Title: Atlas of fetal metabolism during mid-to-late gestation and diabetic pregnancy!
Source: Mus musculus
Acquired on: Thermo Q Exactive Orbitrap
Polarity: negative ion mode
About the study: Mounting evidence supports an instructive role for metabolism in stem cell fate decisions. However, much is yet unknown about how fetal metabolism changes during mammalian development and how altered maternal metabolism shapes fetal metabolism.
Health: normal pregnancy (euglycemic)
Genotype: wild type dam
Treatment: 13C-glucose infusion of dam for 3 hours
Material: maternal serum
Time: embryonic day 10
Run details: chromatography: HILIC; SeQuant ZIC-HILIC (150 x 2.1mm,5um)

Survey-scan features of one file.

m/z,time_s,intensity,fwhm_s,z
477.0574,322,2.7e5,21,1
199.0548,322,2.2e5,24,-
399.1016,322,1.8e5,18,-
199.0234,322,1.7e5,28,-
399.1078,322,1.7e5,21,-
199.0207,322,1.6e5,21,-
225.0326,322,1.6e5,31,-
398.9988,322,1.0e5,21,-
182.9711,322,8.8e4,172,-
437.0363,322,8.0e4,31,-
459.0473,322,7.4e4,21,-
399.2854,322,7.0e4,21,-
99.7706,322,6.2e4,24,-
298.9618,322,5.8e4,28,-
293.1129,322,5.2e4,34,-
182.9788,322,4.3e4,28,-
399.0371,322,3.8e4,15,-
202.5308,322,2.2e4,15,-
376.0651,322,2.0e4,18,-
141.0903,322,2.0e4,82,-
200.0099,322,1.8e4,15,-
236.1724,322,1.8e4,31,-
296.2580,322,1.8e4,25,-
75.0071,325,4.0e5,34,-
80.9727,325,2.3e5,19,-
503.0536,325,2.1e5,24,1
406.0699,325,1.9e5,24,-
610.1672,325,1.6e5,24,1
607.1106,325,1.3e5,18,1
599.1245,325,1.2e5,18,1
302.0136,325,1.0e5,40,-
613.1513,325,1.0e5,88,1
821.1512,325,9.9e4,18,-
203.0291,325,9.0e4,18,-
182.9867,325,8.3e4,21,-
78.9569,325,7.9e4,31,-
112.9593,325,6.0e4,434,-
843.1327,325,5.9e4,21,-
641.1698,325,4.7e4,95,-
254.5706,325,4.7e4,21,-
502.0575,325,4.5e4,24,-
829.1358,325,4.4e4,15,-
224.0363,325,4.4e4,31,-
810.2111,325,4.2e4,15,-
293.5866,325,4.0e4,75,-
606.1135,325,3.9e4,15,-
224.0814,325,3.7e4,200,-
277.0136,325,3.5e4,37,-
206.0653,325,3.1e4,22,-
190.0704,325,2.8e4,28,-
172.9967,325,2.7e4,34,-
163.1147,325,2.6e4,28,-
94.9814,325,2.4e4,53,-
261.1483,325,2.1e4,130,-
79.9647,325,1.9e4,15,-
129.9985,325,1.6e4,60,-
199.0462,328,4.2e5,28,-
199.0667,328,3.8e5,34,1
399.0521,328,1.7e5,24,-
569.1615,328,1.7e5,88,1
242.0768,328,1.6e5,25,1
199.0488,328,1.6e5,28,-
146.0805,328,1.4e5,31,-
199.0578,328,1.2e5,28,-
199.0510,328,1.0e5,15,-
317.0165,328,9.9e4,18,-
629.0928,328,7.8e4,28,-
637.0796,328,7.1e4,18,-
429.0478,328,7.0e4,34,-
371.0901,328,6.2e4,25,-
832.1933,328,6.0e4,24,1
122.9740,328,5.7e4,63,-
510.1479,328,4.6e4,31,-
581.0304,328,3.5e4,28,-
385.0863,328,3.0e4,25,-
102.0624,328,2.7e4,127,-
659.0615,328,2.7e4,15,-
485.0434,328,2.6e4,15,-
628.0956,328,2.4e4,18,-
210.0791,328,1.9e4,194,-
865.1139,328,1.9e4,18,-
185.1533,328,1.9e4,64,-
240.1418,328,1.5e4,18,-
633.1728,331,4.5e5,111,1
410.1234,331,4.1e5,40,1
303.0099,331,3.8e5,40,-
199.0071,331,3.7e5,24,-
363.1045,331,2.9e5,31,1
198.9599,331,2.5e5,37,-
199.0623,331,1.1e5,21,-
199.0744,331,1.1e5,31,-
265.0083,331,1.1e5,43,-
643.0885,331,1.0e5,28,1
630.1744,331,8.1e4,107,1
99.0068,331,7.3e4,12,-
814.2038,331,7.1e4,43,1
236.9920,331,5.2e4,40,-
297.0132,331,4.9e4,37,-
398.0518,331,4.0e4,19,-
182.9735,331,3.2e4,111,-
163.0375,331,3.1e4,19,-
94.9913,331,2.5e4,94,-
323.0207,331,2.4e4,73,-
226.9528,331,1.9e4,31,-
171.0646,334,5.6e5,31,1
221.0181,334,5.4e5,43,1
383.0449,334,2.4e5,15,1
443.0442,334,9.8e4,34,-
182.8986,334,7.8e4,25,-
127.0747,334,5.1e4,40,-
191.0090,334,4.8e4,22,-
116.0377,334,4.4e4,19,-
190.9897,334,4.1e4,34,-
197.0803,334,3.5e4,34,-
363.0724,334,3.5e4,19,-
152.9846,334,2.9e4,19,-
603.0124,334,2.9e4,16,-
332.0777,334,2.5e4,75,-
459.0183,334,2.3e4,22,-
642.1729,334,2.2e4,82,-
230.9849,334,2.1e4,76,-
194.0285,338,8.3e4,25,-
189.0751,338,7.1e4,54,-
373.0998,338,5.2e4,22,-
378.0610,338,5.0e4,22,-
199.0126,338,5.0e4,37,-
353.0393,338,4.1e4,15,-
197.0380,338,3.7e4,19,-
185.0413,338,3.2e4,31,-
213.0478,338,2.2e4,19,-
621.2100,338,2.1e4,22,-
304.9999,338,1.8e4,28,-
465.0259,338,1.7e4,25,-
134.0344,338,1.6e4,22,-
155.1061,338,1.6e4,92,-
264.1594,338,1.5e4,31,-
294.9919,341,4.1e5,25,1
351.0694,341,4.1e5,22,1
173.0550,341,1.6e5,28,1
433.1208,341,1.4e5,22,1
293.9958,341,1.0e5,25,-
420.1255,341,7.8e4,43,-
261.0109,341,7.1e4,28,-
116.0835,341,6.3e4,19,-
388.0793,341,6.2e4,34,-
116.0364,341,5.3e4,25,-
379.0992,341,5.1e4,28,-
191.0461,341,4.8e4,28,-
379.9904,341,4.8e4,28,-
435.0872,341,3.9e4,16,-
465.0866,341,2.6e4,19,-
129.0338,341,2.6e4,31,-
329.0862,341,2.4e4,28,-
514.0960,341,2.4e4,40,-
402.9685,341,2.3e4,19,-
128.9783,341,2.3e4,19,-
451.0908,341,2.2e4,19,-
267.0498,341,2.1e4,19,-
117.0671,341,1.9e4,13,-
369.0591,341,1.7e4,12,-
152.9941,344,3.0e5,25,-
372.9690,344,2.2e5,25,1
380.9869,344,1.6e5,31,1
128.0700,344,9.9e4,28,-
215.0545,344,9.6e4,31,-
187.0958,344,9.4e4,31,-
371.9726,344,6.2e4,25,-
116.0560,344,5.2e4,31,-
265.0430,344,3.6e4,25,-
458.9638,344,3.1e4,37,-
343.0516,344,3.0e4,16,-
143.0445,344,3.0e4,22,-
326.9822,344,2.5e4,25,-
377.1403,344,2.3e4,38,-
286.9901,344,2.3e4,34,-
324.9915,344,2.1e4,43,-
124.0057,344,1.9e4,22,-
138.9858,344,1.5e4,42,-
480.1380,347,1.5e5,22,1
450.9780,347,1.3e5,35,1
239.5653,347,1.2e5,25,2
199.0697,347,7.0e4,26,-
233.0765,347,6.2e4,25,-
184.9313,347,3.6e4,64,-
364.9833,347,2.8e4,22,-
298.9550,347,2.3e4,26,-
502.1200,347,2.0e4,13,-
390.9798,347,1.9e4,31,-
233.1016,347,1.7e4,51,-
297.1515,347,1.6e4,54,-
152.0700,347,1.5e4,51,-
147.0282,350,1.4e5,70,-
184.9664,350,5.8e4,64,-
192.0863,350,4.1e4,19,-
165.0751,350,3.8e4,29,-
93.0329,350,3.1e4,155,-
326.9595,350,3.1e4,19,-
654.1521,350,2.9e4,54,-
253.0916,350,2.9e4,22,-
184.9888,350,2.8e4,35,-
